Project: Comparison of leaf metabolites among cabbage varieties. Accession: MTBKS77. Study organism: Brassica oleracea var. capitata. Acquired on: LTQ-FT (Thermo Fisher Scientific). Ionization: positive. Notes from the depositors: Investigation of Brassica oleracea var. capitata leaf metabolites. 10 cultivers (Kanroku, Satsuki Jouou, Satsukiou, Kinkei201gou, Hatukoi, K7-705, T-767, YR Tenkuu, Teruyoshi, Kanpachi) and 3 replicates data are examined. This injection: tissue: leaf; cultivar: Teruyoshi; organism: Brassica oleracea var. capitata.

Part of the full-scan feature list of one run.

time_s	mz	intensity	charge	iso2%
1803	381.035	3.5e4	-	-
1803	249.206	1.5e4	-	-
1803	1147.757	7.3e3	-	-
1805	239.212	8.1e3	-	-
1809	1118.765	9.5e3	-	-
1814	382.029	2.1e4	-	-
1814	199.029	1.1e4	-	-
1814	612.288	9.1e3	-	-
1814	1124.721	6.1e3	-	-
1816	540.604	1.3e4	-	-
1816	266.227	8.8e3	-	-
1816	469.360	7.5e3	-	-
1816	611.276	7.5e3	-	-
1818	493.116	1.4e4	-	-
1820	308.000	1.7e4	-	-
1820	1123.717	8.7e3	-	-
1822	241.074	1.6e4	-	-
1822	640.285	9.3e3	-	-
1822	235.186	5.5e3	-	-
1825	249.206	1.9e4	-	-
1825	378.018	7.5e3	-	-
1827	470.356	3.1e4	-	-
1827	610.273	2.6e4	-	-
1827	610.260	2.6e4	-	-
1827	360.150	6.0e3	-	-
1830	143.118	1.1e4	-	-
1830	810.954	8.6e3	-	-
1832	308.000	2.0e4	-	-
1832	224.185	1.8e4	-	-
1832	612.290	1.0e4	-	-
1832	1104.701	8.8e3	-	-
1832	377.024	5.2e3	-	-
1834	249.206	2.0e4	-	-
1834	493.116	1.4e4	-	-
1834	142.097	1.3e4	-	-
1839	540.939	1.3e4	-	-
1839	727.328	7.5e3	-	-
1842	611.213	7.8e3	-	-
1842	611.263	7.3e3	-	-
1844	469.348	1.0e4	-	-
1844	843.454	9.4e3	-	-
1844	142.097	9.2e3	-	-
1846	382.029	3.1e4	-	-
1846	540.621	7.5e3	-	-
1846	382.036	7.4e3	-	-
1848	541.281	3.0e4	-	-
1848	249.206	2.2e4	-	-
1848	834.407	1.1e4	-	-
1848	540.604	7.0e3	-	-
1850	143.117	6.8e3	-	-
1852	811.919	3.8e4	-	-
1852	540.593	1.2e4	-	-
1852	608.267	8.7e3	-	-
1852	810.955	7.9e3	-	-
1855	1118.764	1.3e4	-	-
1857	235.186	7.2e3	-	-
1859	198.185	1.2e4	-	-
1861	244.190	2.0e4	-	-
1863	540.928	8.7e3	-	-
1867	812.417	1.1e4	-	-
1869	541.280	2.3e4	-	-
1869	223.494	8.2e3	-	-
1871	308.000	1.3e4	-	-
1871	693.448	1.3e4	-	-
1871	376.021	1.0e4	-	-
1873	540.604	1.5e4	-	-
1873	1104.702	1.2e4	-	-
1873	199.029	9.5e3	-	-
1875	1133.740	1.4e4	-	-
1875	195.087	9.1e3	-	-
1875	378.017	7.0e3	-	-
1875	540.622	6.2e3	-	-
1877	381.035	3.3e4	-	-
1881	810.436	2.0e4	-	-
1881	198.185	9.0e3	-	-
1881	810.954	8.4e3	-	-
1883	249.206	1.4e4	-	-
1883	241.074	1.3e4	-	-
1883	1101.761	6.2e3	-	-
1885	1141.659	8.7e3	-	-
1887	224.185	1.7e4	-	-
1889	382.029	2.7e4	-	-
1891	308.000	1.7e4	-	-
1893	495.113	1.9e4	-	-
1893	728.368	1.0e4	-	-
1893	1119.766	8.9e3	-	-
1898	1124.600	1.1e4	-	-
1900	541.281	2.4e4	-	-
1900	843.453	1.1e4	-	-
1900	198.185	1.0e4	-	-
1900	540.927	9.1e3	-	-
1902	470.356	3.2e4	-	-
1904	143.118	9.4e3	-	-
1906	493.116	1.8e4	-	-
1906	376.155	5.6e3	-	-
1908	381.035	2.9e4	-	-
1908	382.029	1.9e4	-	-
1908	811.902	1.6e4	-	-
1910	1141.654	1.1e4	-	-
1910	266.234	7.1e3	-	-
